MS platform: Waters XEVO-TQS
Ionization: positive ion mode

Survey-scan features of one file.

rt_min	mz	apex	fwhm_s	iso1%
1.42	496.390	7.9e6	73	-
1.42	474.498	7.8e6	108	-
1.42	540.046	7.6e6	54	-
1.42	516.682	7.5e6	51	-
1.42	240.586	7.5e6	51	-
1.42	561.937	7.4e6	22	-
1.42	540.686	7.1e6	41	-
1.42	652.190	6.8e6	41	-
1.48	562.386	9.6e6	358	-
1.48	540.494	9.6e6	177	-
1.48	474.306	9.1e6	108	-
1.48	460.352	8.8e6	158	-
1.48	474.178	8.8e6	60	-
1.48	606.360	8.7e6	92	-
1.48	460.415	8.3e6	142	-
1.48	583.957	8.1e6	82	-
1.48	460.480	7.9e6	63	-
1.48	496.134	7.8e6	41	-
1.48	460.159	7.8e6	92	-
1.48	496.518	7.7e6	22	-
1.48	584.661	7.6e6	47	-
1.48	518.090	6.8e6	28	-
1.48	711.334	6.3e6	51	-
1.53	487.813	1.4e7	234	-
1.53	562.321	9.0e6	444	-
1.53	528.396	8.6e6	193	-
1.53	562.129	8.2e6	146	-
1.53	528.076	8.1e6	73	-
1.53	798.127	8.0e6	73	-
1.53	539.982	8.0e6	117	-
1.53	628.443	7.8e6	123	-
1.53	584.917	7.4e6	38	-
1.53	754.474	7.3e6	41	-
1.53	570.131	7.2e6	38	-
1.53	599.191	6.2e6	54	-
1.58	606.296	1.0e7	285	-
1.58	528.204	9.3e6	218	-
1.58	528.460	8.8e6	202	-
1.58	584.789	8.4e6	54	-
1.58	460.287	8.3e6	206	-
1.58	460.095	7.9e6	92	-
1.58	517.962	7.2e6	22	-
1.58	528.588	7.1e6	139	-
1.58	460.608	6.8e6	32	-
1.64	584.469	9.3e6	370	-
1.64	628.379	9.0e6	73	-
1.64	487.877	8.9e6	161	-
1.64	325.921	8.7e6	95	-
1.64	711.078	8.3e6	539	-
1.64	446.461	8.0e6	28	-
1.64	584.725	7.7e6	38	-
1.64	539.918	7.2e6	51	-
1.64	555.088	7.0e6	54	-
1.64	622.682	6.8e6	38	-
1.64	570.259	6.6e6	51	-
1.64	577.620	6.3e6	41	-
1.69	562.193	1.1e7	130	-
1.69	326.177	9.6e6	278	-
1.69	474.114	9.2e6	158	-
1.69	798.383	8.3e6	92	-
1.69	711.142	8.0e6	485	-
1.69	402.611	8.0e6	215	-
1.69	387.824	8.0e6	38	-
1.69	528.140	7.8e6	196	-
1.69	540.750	7.7e6	73	-
1.69	628.507	7.6e6	98	-
1.69	490.565	7.4e6	85	-
1.69	583.893	7.0e6	51	-
1.69	528.012	7.0e6	108	-
1.69	628.571	6.8e6	82	-
1.69	496.454	6.3e6	28	-
1.79	518.346	8.9e6	161	-
1.79	584.149	8.8e6	377	-
1.79	753.834	8.3e6	32	-
1.79	606.488	8.0e6	146	-
1.79	562.065	7.9e6	104	-
1.79	711.206	7.4e6	76	-
1.79	570.323	7.1e6	47	-
1.79	570.515	6.7e6	47	-
1.79	540.878	6.6e6	22	-
1.85	518.474	9.5e6	158	-
1.85	474.370	8.9e6	221	-
1.85	528.524	8.3e6	158	-
1.85	460.223	7.7e6	142	-
1.85	666.656	6.8e6	28	-
1.90	326.626	7.6e6	22	-
1.90	687.011	7.4e6	28	-
1.90	540.942	6.9e6	44	-
1.95	710.950	8.8e6	441	-
1.95	359.594	8.4e6	85	-
1.95	606.104	7.8e6	28	-
1.95	511.241	6.6e6	41	-
1.95	711.270	6.5e6	70	-
1.95	510.985	6.5e6	25	-
2.00	540.110	9.7e6	253	-
2.00	459.967	8.9e6	228	-
2.00	518.218	8.8e6	123	-
2.00	606.424	8.6e6	73	-
2.00	496.262	8.3e6	101	-
2.00	511.113	7.4e6	92	-
